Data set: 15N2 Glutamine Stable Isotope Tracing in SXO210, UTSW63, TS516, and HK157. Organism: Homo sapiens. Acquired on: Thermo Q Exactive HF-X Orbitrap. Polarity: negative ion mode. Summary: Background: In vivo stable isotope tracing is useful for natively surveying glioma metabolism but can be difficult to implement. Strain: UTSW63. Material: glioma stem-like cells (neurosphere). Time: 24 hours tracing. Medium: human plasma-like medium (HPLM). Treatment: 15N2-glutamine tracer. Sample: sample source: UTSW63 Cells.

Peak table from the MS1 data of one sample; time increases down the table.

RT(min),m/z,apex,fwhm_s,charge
7.34,196.900,4.2e4,7,-
7.34,215.041,3.0e4,6,-
7.36,239.077,1.4e5,36,-
7.36,132.946,1.2e5,17,-
7.36,143.035,1.1e5,43,-
7.36,161.045,1.1e5,41,-
7.36,238.910,9.2e4,29,-
7.36,307.084,7.6e4,25,-
7.36,153.017,5.6e4,19,-
7.36,215.038,5.0e4,6,-
7.36,155.037,4.6e4,8,-
7.36,180.926,3.9e4,9,-
7.36,180.059,3.3e4,16,-
7.38,149.045,4.5e4,14,-
7.38,96.977,4.1e4,23,-
7.38,115.003,3.9e4,34,-
7.38,181.036,3.5e4,7,-
7.38,214.866,3.4e4,11,-
7.38,212.874,3.0e4,23,-
7.40,200.023,5.5e5,9,-
7.40,71.014,2.1e5,36,-
7.40,214.973,1.2e5,14,-
7.40,257.036,8.3e4,13,-
7.40,190.017,5.1e4,5,-
7.40,275.046,4.7e4,9,-
7.40,156.965,4.7e4,14,-
7.40,157.006,4.4e4,12,-
7.40,367.033,3.7e4,16,-
7.40,330.919,3.3e4,12,-
7.40,316.879,3.3e4,14,-
7.42,173.957,1.3e5,58,-
7.42,188.009,6.0e4,10,-
7.44,224.844,7.9e4,16,-
7.44,220.007,5.6e4,5,-
7.44,239.003,4.8e4,6,-
7.44,194.905,4.4e4,31,-
7.44,259.010,3.7e4,8,-
7.44,157.050,3.4e4,19,-
7.44,114.027,3.3e4,16,-
7.46,130.051,5.0e5,8,-
